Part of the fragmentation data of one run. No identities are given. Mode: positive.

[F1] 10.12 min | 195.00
77.00 100
79.02 68
164.99 24

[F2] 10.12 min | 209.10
55.91 4
71.89 14
72.90 12
84.00 3
132.83 16
132.84 100
149.84 60
150.85 3
160.84 17
167.01 4
177.83 11

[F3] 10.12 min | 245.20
141.86 100

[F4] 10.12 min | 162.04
55.90 100
57.91 86
58.91 32
72.91 18
98.92 71
146.03 40

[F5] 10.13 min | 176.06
55.91 72
56.02 6
56.91 22
62.99 13
71.89 14
72.90 100
90.86 8
100.88 71
116.87 9
117.88 27
130.01 19

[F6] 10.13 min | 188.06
56.90 19
57.91 100
60.91 26
88.89 15
92.00 32
93.01 48
101.88 58
101.90 17
129.84 37
146.87 80

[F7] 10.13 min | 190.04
55.91 100

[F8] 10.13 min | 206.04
55.90 100
71.90 57
72.90 57
111.91 71

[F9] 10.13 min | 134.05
51.00 30
57.91 100
64.90 23
74.90 74
77.00 9
79.02 6
92.86 10

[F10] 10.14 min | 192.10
55.91 100
56.91 19
72.90 61
77.00 7
91.01 8
100.89 25
105.02 26
117.88 18

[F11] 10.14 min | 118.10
55.90 43
57.91 17
58.04 69
59.90 50
61.90 7
71.89 23
72.90 100
76.89 6
76.90 16

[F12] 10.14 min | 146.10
55.91 100
56.91 18
59.90 88
60.91 9
71.89 20
72.90 68
89.00 16
100.88 12
100.91 70

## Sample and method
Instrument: ABI Sciex 5600 TripleTOF
Study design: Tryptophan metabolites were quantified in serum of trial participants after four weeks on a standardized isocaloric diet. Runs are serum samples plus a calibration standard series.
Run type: standard
Method: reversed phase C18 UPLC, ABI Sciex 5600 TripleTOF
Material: tryptophan metabolite calibration standards
Sample: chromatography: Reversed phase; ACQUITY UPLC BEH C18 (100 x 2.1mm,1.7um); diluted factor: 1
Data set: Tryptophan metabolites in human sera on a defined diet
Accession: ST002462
